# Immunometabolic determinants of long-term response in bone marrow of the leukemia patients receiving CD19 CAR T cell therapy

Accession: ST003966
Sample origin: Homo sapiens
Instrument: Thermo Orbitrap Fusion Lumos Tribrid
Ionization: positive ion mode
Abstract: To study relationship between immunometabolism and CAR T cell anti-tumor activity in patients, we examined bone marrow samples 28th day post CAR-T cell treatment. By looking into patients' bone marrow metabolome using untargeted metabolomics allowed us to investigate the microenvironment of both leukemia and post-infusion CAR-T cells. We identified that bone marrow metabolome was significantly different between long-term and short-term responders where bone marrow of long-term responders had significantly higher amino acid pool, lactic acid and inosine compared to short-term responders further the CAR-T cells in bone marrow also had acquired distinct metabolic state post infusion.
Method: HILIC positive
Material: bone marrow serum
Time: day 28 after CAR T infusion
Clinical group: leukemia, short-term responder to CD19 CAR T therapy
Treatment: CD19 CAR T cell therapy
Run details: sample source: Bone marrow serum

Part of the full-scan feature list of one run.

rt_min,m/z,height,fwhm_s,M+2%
2.78,107.0491,6.9e5,15,-
2.79,302.1501,5.7e5,29,-
2.79,403.1362,1.9e5,103,-
2.79,167.0928,1.6e5,16,-
2.80,230.1750,1.9e5,6,-
2.82,526.4310,1.6e5,65,-
2.83,241.0933,3.0e5,13,-
2.83,264.1381,1.6e5,12,-
2.84,265.1564,2.5e5,3,-
2.84,174.0743,1.8e5,18,-
2.84,230.1401,3.9e5,120,-
2.84,245.0955,2.6e5,15,-
2.84,272.1856,2.0e5,10,-
2.85,253.1046,6.4e5,127,-
2.86,238.1915,1.5e5,33,-
2.87,150.1125,1.9e5,110,-
2.87,254.0242,1.8e5,11,-
2.87,391.1670,1.6e5,26,-
2.88,173.0709,1.5e6,76,-
2.88,114.0913,1.0e6,6,-
2.88,254.1079,1.7e5,15,-
2.90,542.3229,1.9e5,28,-
2.90,589.3011,1.8e5,18,-
2.91,338.1576,3.4e5,87,-
2.91,296.1317,2.0e5,85,-
2.91,264.1808,1.8e5,11,-
2.94,114.0913,1.1e6,5,-
2.94,178.2902,5.8e5,8,-
2.94,99.0552,4.3e5,14,-
2.94,680.4801,1.5e5,28,-
2.95,115.0753,1.7e5,52,-
2.95,120.0655,1.6e5,41,-
2.96,310.2013,1.8e5,53,-
2.97,178.2882,5.8e5,3,-
2.97,271.0954,1.5e5,10,-
2.97,153.1386,1.5e5,77,-
2.98,289.2569,3.4e5,82,-
2.98,357.0864,2.8e5,17,-
3.02,114.0913,9.8e5,3,-
3.02,381.1710,1.9e5,39,-
3.03,396.3470,1.9e5,46,-
3.03,762.5905,1.6e5,10,-
3.05,265.1565,2.3e5,3,-
3.06,114.0913,1.2e6,5,-
3.06,333.1445,5.9e5,17,-
3.06,518.3222,3.1e5,38,-
3.06,199.0825,2.9e5,19,-
3.07,591.3175,1.6e5,24,-
3.08,139.0502,2.4e5,10,-
3.08,178.1227,2.0e5,76,-
3.10,178.0710,2.9e5,39,-
3.10,424.3631,1.9e5,19,-
3.10,121.0396,1.5e5,12,-
3.11,174.0510,1.5e5,14,-
3.11,217.0568,1.5e5,12,-
3.12,125.0709,6.8e5,48,-
3.14,107.0491,8.8e5,4,-
3.14,81.0447,5.9e5,136,-
3.14,793.5928,3.6e5,17,-
3.14,265.1565,2.1e5,6,-
3.15,114.0913,9.4e5,5,-
3.16,178.2900,7.1e5,5,-
3.16,534.2567,1.8e5,13,-
3.16,186.2217,1.5e5,36,-
3.17,107.0491,9.3e5,4,-
3.17,148.0604,6.9e5,43,-
3.20,104.9923,3.5e5,3,-
3.21,124.0869,1.8e6,7,-
3.21,114.0913,1.1e6,7,-
3.23,790.5741,2.7e5,14,-
3.24,792.5897,6.6e5,22,-
3.24,282.2792,5.9e5,13,-
3.24,300.2900,3.9e5,12,-
3.25,428.3735,1.8e5,29,-
3.27,107.0491,9.1e5,3,-
3.27,88.0756,6.3e5,62,-
3.27,178.2907,4.3e5,6,-
3.28,429.1829,1.6e5,10,-
3.29,248.2221,5.9e5,12,-
3.30,795.6088,9.4e5,19,-
3.30,280.2635,2.0e5,17,-
3.33,114.0913,7.6e5,2,-
3.34,124.0869,1.5e6,2,-
3.34,97.0760,7.2e5,7,-
3.35,796.6189,5.3e5,21,-
3.36,173.0670,1.8e5,14,-
3.36,425.3458,1.6e5,78,-
3.37,114.0913,9.6e5,2,-
3.37,178.2883,8.2e5,5,-
3.37,142.0611,2.7e5,14,-
3.37,482.4050,2.0e5,60,-
3.38,88.0757,6.3e5,5,-
3.38,125.0709,6.1e5,5,-
3.38,90.0665,2.4e5,15,-
3.38,235.1190,2.0e5,23,-
3.38,104.9923,4.5e5,4,-
3.38,268.9984,3.3e5,5,-
3.38,186.9951,2.8e5,5,-
3.38,217.1047,2.7e5,3,-
3.38,322.9703,2.1e5,9,-
